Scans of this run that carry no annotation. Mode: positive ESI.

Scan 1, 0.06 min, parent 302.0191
Mass	rel. int.
58.0657	2.6
70.0655	26.4
71.9295	5.6
72.9374	5.9
83.0728	2.6
90.9477	13.1
97.0761	3.8
99.0921	4.8
99.9478	4.3
111.0918	3.0
112.0995	100.0
114.9355	5.8
116.9507	6.7
130.9662	4.4
144.9985	3.0
150.9930	5.1
156.0896	4.1
157.0046	3.3
243.0046	4.5
261.0174	3.6
302.0184	15.5

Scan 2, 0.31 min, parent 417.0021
Mass	rel. int.
62.9821	4.3
80.9479	11.4
82.9450	2.1
132.0034	2.4
135.0028	15.0
139.1075	2.0
171.9952	2.3
191.0402	3.4
199.9905	31.6
255.0321	10.1
269.0483	4.3
298.9573	2.6
323.0201	3.4
337.0338	2.2
359.0448	8.6
381.0258	100.0
382.0297	3.2

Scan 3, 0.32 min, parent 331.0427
Mass	rel. int.
56.9653	47.0
72.9600	6.6
125.1073	11.2
128.0018	4.4
130.0176	5.1
142.0175	8.3
144.0332	7.6
146.0124	4.4
156.0332	5.3
160.0282	5.6
162.0076	4.2
164.0231	15.5
172.0279	6.5
174.0441	3.7
181.0649	5.8
182.0341	5.2
183.0438	4.8
197.0595	6.3
199.0381	3.6
199.0754	22.5
200.0234	7.7
201.0543	9.2
213.0546	4.4
217.0861	11.3
225.0547	65.0
231.0648	8.9
243.0652	77.8
244.0681	4.1
245.0450	3.6
251.0331	5.5
261.0755	14.7
269.0441	38.3
287.0547	100.0
288.0582	6.4
305.0652	35.4
331.0475	54.4

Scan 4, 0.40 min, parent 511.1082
Mass	rel. int.
85.8972	4.0
89.9531	3.5
225.0546	19.4
243.0647	18.5
269.0438	8.2
287.0537	47.9
305.0647	14.5
331.0440	100.0
333.1631	4.1
349.0557	4.2
392.7566	4.0
499.1816	3.8

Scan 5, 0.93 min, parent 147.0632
Mass	rel. int.
91.0542	7.2
118.0650	100.0
119.0684	17.0
147.0635	5.8

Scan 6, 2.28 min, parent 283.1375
Mass	rel. int.
58.0436	6.2
89.0597	11.4
107.1440	7.0
127.0717	7.9
180.0990	9.8
223.1056	100.0
235.8744	8.8
245.0107	8.4
283.1362	70.3

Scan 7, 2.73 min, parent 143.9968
Mass	rel. int.
56.9653	2.0
84.9597	100.0
93.0365	2.0
97.0076	18.8
98.0964	2.3
102.9702	27.4
120.0235	60.3
120.9806	12.4
121.9662	2.5
122.0192	83.0

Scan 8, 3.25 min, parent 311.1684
Mass	rel. int.
83.0218	2.4
163.0526	2.3
179.8156	2.4
208.1311	13.5
251.1364	99.4
252.1405	4.3
296.7769	2.3
311.1690	100.0

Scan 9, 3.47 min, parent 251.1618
Mass	rel. int.
60.0365	5.0
204.9337	5.5
251.1617	100.0

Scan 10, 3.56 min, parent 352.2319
Mass	rel. int.
249.1937	35.5
292.1990	100.0
293.2022	3.2
352.2321	99.0

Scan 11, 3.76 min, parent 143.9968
Mass	rel. int.
56.9653	2.3
60.9581	2.5
78.9971	2.4
79.0180	3.1
84.9598	92.4
97.0076	18.4
102.9703	23.3
120.0236	49.0
120.9651	2.0
120.9809	10.9
121.9660	18.2
122.0192	100.0

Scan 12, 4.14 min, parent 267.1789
Mass	rel. int.
65.0106	1.2
80.9373	1.2
83.0217	18.2
207.1470	29.2
220.8839	1.4
243.8984	1.6
267.1786	100.0

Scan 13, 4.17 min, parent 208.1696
Mass	rel. int.
84.9598	92.0
102.9704	22.8
120.9806	10.0
125.9860	12.4
143.9968	32.1
149.0595	10.7
162.8833	1.9
193.2220	2.1
208.1695	100.0

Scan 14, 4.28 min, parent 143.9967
Mass	rel. int.
60.9580	5.7
79.0181	9.8
84.9598	89.7
88.0233	6.3
97.0075	22.7
102.0129	2.4
102.9703	23.0
116.0020	2.1
120.0235	44.0
120.9808	11.5
121.9660	22.8
122.0192	100.0

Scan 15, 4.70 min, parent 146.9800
Mass	rel. int.
64.9276	19.7
97.0075	3.2
105.0699	3.2
105.9540	7.5
105.9630	2.0
119.0856	2.1
121.9654	2.6
122.0191	7.5
123.9643	100.0
124.0149	29.1
130.0290	2.4

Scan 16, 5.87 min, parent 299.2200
Mass	rel. int.
70.0656	5.2
112.0993	30.7
122.9424	4.7
180.2016	6.6
282.2776	11.1
299.2189	100.0

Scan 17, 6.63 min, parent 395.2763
Mass	rel. int.
55.9636	1.5
71.9320	1.8
144.8151	2.0
233.0525	2.1
395.2770	100.0

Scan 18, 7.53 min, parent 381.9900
Mass	rel. int.
55.9349	29.7
72.9373	44.0
78.9790	24.7
90.9476	33.5
108.1292	19.9
112.0993	86.3
113.9638	52.9
126.0546	23.7
129.0476	91.3
131.9739	27.9
139.9897	24.3
145.0424	100.0
302.0206	32.6
364.3165	28.7

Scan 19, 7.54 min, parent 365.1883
Mass	rel. int.
72.9374	2.3
90.9475	2.2
279.1038	16.8
281.1192	28.6
283.1353	9.5
297.1159	6.9
299.1299	25.8
301.1456	100.0
302.1488	8.5
319.1563	89.4
320.1602	6.5
324.1627	4.6
337.1664	7.0
342.1717	4.9

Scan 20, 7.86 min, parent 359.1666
Mass	rel. int.
55.9349	9.3
70.9578	5.0
72.9374	14.5
90.9476	13.0
91.0543	6.9
114.9755	6.0
177.0013	7.3
178.9786	8.6
310.3633	6.5
359.1666	100.0

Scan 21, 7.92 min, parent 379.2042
Mass	rel. int.
153.0555	5.4
251.9112	4.9
293.1208	17.9
295.1346	21.6
297.1506	17.3
313.1458	10.1
315.1610	100.0
316.1657	9.4
333.1714	74.1

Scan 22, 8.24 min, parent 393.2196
Mass	rel. int.
307.1349	19.2
309.1508	28.4
311.1659	16.6
325.1462	5.0
327.1608	18.2
329.1771	100.0
330.1797	6.9
347.1879	52.4
348.1940	4.0
352.1938	3.9
365.1980	4.8

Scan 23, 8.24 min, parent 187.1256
Mass	rel. int.
55.0548	6.2
63.9275	6.5
73.9932	7.2
83.0856	13.5
88.0215	83.7
122.9646	35.1
187.1232	100.0

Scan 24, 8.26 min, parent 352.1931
Mass	rel. int.
70.9585	2.4
72.8758	2.1
72.9373	5.6
90.9475	4.7
127.1342	2.2
269.7220	2.9
292.0060	2.9
305.1193	3.7
307.1346	25.6
309.1502	34.6
310.1516	3.8
311.1654	14.1
325.1452	3.4
327.1608	25.7
329.1772	100.0
330.1811	12.3
347.1882	62.7
348.1934	3.6

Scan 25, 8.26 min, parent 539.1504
Mass	rel. int.
120.8856	6.2
173.8749	6.3
208.8819	8.3
226.8925	8.7
307.1383	9.9
309.1517	12.0
311.9729	6.6
327.1596	7.8
347.1883	15.8
419.1154	13.0
457.0978	24.4
475.1078	100.0
476.1113	10.2
493.1169	30.5

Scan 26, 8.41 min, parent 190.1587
Mass	rel. int.
52.9544	3.0
106.0812	3.1
144.9797	3.5
148.0860	3.6
149.0232	31.6
149.0822	3.2
149.9404	3.6
190.1589	100.0

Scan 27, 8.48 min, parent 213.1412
Mass	rel. int.
88.0760	2.2
90.9032	11.8
131.9298	39.4
145.0427	4.3
149.9404	100.0
167.9512	7.1
172.9567	5.2
195.1306	2.6
213.1415	9.8

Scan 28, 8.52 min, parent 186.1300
Mass	rel. int.
56.9917	3.8
57.0015	3.6
88.0216	23.8
88.9025	3.6
115.9149	4.7
116.1068	5.6
121.9661	6.0
122.9642	9.1
144.9829	6.9
186.1277	100.0

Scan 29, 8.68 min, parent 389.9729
Mass	rel. int.
104.9924	6.7
132.0031	91.7
146.0191	47.2
146.0570	4.4
149.8990	8.4
204.9410	20.6
222.9512	4.7
251.9937	7.7
253.0247	9.4
261.9960	5.9
273.9618	41.0
279.0029	45.2
291.9726	100.0
301.9936	66.3
304.9807	21.1
321.9819	42.7
345.9831	58.3
348.1766	6.9
389.9740	47.2

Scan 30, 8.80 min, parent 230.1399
Mass	rel. int.
84.9338	6.3
95.0100	5.3
124.0867	6.8
148.0867	10.7
211.1267	9.2
230.1405	100.0

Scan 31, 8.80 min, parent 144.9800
Mass	rel. int.
62.9294	20.2
103.9555	10.4
121.9661	100.0
144.9820	3.4

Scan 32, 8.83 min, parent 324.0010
Mass	rel. int.
60.9723	2.2
104.8545	3.1
105.0421	4.5
107.0578	12.8
112.9294	6.3
129.9325	3.2
158.9588	15.9
181.9508	13.2
182.9946	3.8
195.9675	3.5
196.9379	12.8
196.9980	16.6
198.9542	29.0
200.9687	5.0
212.9694	18.2
215.1826	3.1
222.9540	3.2
238.0008	7.0
239.0092	21.2
251.9807	6.0
259.9025	3.5
264.9876	100.0
281.9915	4.2
282.9983	5.5
324.0011	24.8

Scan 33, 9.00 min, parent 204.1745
Mass	rel. int.
72.9373	4.9
90.9476	1.5
112.9669	1.9
113.9636	61.2
130.9775	1.4
131.9742	30.8
145.1015	2.3
148.1117	2.7
154.9902	4.9
187.1481	4.5
204.1747	100.0

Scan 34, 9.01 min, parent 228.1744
Mass	rel. int.
202.2112	2.6
228.1751	100.0

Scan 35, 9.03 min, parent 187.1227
Mass	rel. int.
88.0215	2.1
122.9644	1.4
146.0963	0.6
187.1223	100.0

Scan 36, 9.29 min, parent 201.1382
Mass	rel. int.
67.9356	5.2
97.0353	5.3
201.1382	100.0

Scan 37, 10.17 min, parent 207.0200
Mass	rel. int.
55.9783	2.2
67.9712	2.1
68.0399	2.3
114.9530	3.1
115.9640	100.0
116.9718	3.1
133.9746	44.3
156.9910	2.6
184.0012	15.0
184.8592	2.9

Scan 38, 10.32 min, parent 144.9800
Mass	rel. int.
62.9294	19.5
103.9556	10.5
121.9661	100.0
144.9817	2.4

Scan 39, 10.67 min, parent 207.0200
Mass	rel. int.
71.8915	2.7
84.0777	2.5
107.0294	2.9
115.9640	100.0
116.9722	3.4
133.9744	35.5
165.9907	5.4
184.0013	14.7
184.1774	3.2

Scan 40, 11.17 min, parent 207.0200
Mass	rel. int.
115.9640	100.0
116.9717	4.9
133.9745	38.2
165.9913	6.0
184.0016	17.2

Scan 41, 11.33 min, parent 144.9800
Mass	rel. int.
62.9295	16.5
103.9556	10.9
120.9646	2.0
121.9661	100.0
144.9822	2.2

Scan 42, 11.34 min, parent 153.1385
Mass	rel. int.
76.0151	7.5
88.0043	18.8
89.0019	48.0
97.0094	10.4
98.0071	45.3
100.0141	10.6
101.0113	13.8
112.8823	7.2
117.9593	12.0
135.9698	10.6
153.1387	100.0

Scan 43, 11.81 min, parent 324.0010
Mass	rel. int.
66.0320	3.0
71.9655	3.1
107.0578	15.1
112.9292	4.7
158.9589	12.9
181.9503	12.1
195.9668	3.6
196.9383	5.4
196.9985	20.2
198.9536	21.3
212.9691	14.1
238.0009	12.9
239.0094	14.4
251.9804	4.9
264.9878	100.0
265.9915	5.0
280.0127	4.8
281.9908	7.4
282.9998	4.8
323.9995	27.4

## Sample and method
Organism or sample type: Rattus norvegicus
MS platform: Q Exactive
Preparation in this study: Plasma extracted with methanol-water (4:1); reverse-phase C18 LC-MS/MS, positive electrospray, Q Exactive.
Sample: time: day 60; method: C18 reverse phase, positive mode, Q Exactive; treatment: control diet; extract: methanol-water (4:1); strain: Sprague-Dawley; material: blood plasma; light cycle: normal light-dark; latitude and longitude as deposited: 40.10 N, 102.50 W
Study: ONR Primary - Rat - plasma
